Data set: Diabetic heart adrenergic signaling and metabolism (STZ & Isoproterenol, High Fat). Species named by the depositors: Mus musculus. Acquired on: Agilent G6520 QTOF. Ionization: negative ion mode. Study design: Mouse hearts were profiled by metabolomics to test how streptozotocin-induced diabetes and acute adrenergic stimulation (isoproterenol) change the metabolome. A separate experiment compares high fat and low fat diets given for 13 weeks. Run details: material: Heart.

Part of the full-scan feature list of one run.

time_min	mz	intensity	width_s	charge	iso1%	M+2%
27.14	330.903	1.4e3	10	-	-	-
27.14	444.217	1.4e3	25	-	-	-
27.15	233.031	1.5e3	12	-	-	-
27.19	465.109	1.0e4	17	-	-	-
27.19	480.948	3.6e3	8	1	17	-
27.19	544.942	2.2e3	8	-	-	-
27.24	466.110	4.3e3	18	-	-	-
27.24	213.171	1.8e3	8	-	-	-
27.25	465.119	9.5e3	6	-	-	-
27.29	233.028	1.8e3	11	-	-	-
27.29	579.052	1.4e3	26	-	-	-
27.29	463.262	1.3e3	10	-	-	-
27.30	265.133	1.1e4	8	1	15	-
27.30	359.099	3.4e3	17	1	33	21
27.30	517.115	1.4e3	7	-	-	-
27.32	543.076	2.9e3	24	1	44	-
27.34	227.188	5.5e3	11	1	18	-
27.37	463.098	1.4e3	15	-	-	-
27.37	569.071	1.3e3	19	-	-	-
27.39	405.136	9.4e4	19	1	33	13
27.39	465.140	8.2e3	5	-	-	-
27.39	427.118	3.4e3	15	1	35	15
27.39	285.077	1.3e3	6	-	-	-
27.40	441.111	8.3e4	20	1	33	46
27.40	545.079	1.5e3	20	-	-	-
27.40	309.156	1.5e3	10	-	-	-
27.40	297.136	1.5e3	9	-	-	-
27.44	198.942	2.3e3	217	-	-	-
27.45	241.202	4.3e3	10	-	-	-
27.47	432.243	1.3e3	105	-	-	-
27.49	311.151	4.1e3	10	-	-	-
27.50	435.260	1.4e3	32	1	37	-
27.52	713.155	2.3e3	39	1	55	64
27.52	271.084	1.4e3	35	-	-	-
27.55	421.205	1.3e4	9	1	26	-
27.57	293.162	5.3e3	8	-	-	-
27.64	325.166	4.9e3	12	1	22	-
27.65	255.218	2.4e4	10	1	19	2
27.67	416.245	1.3e3	52	-	-	-
27.72	337.185	1.6e3	12	-	-	-
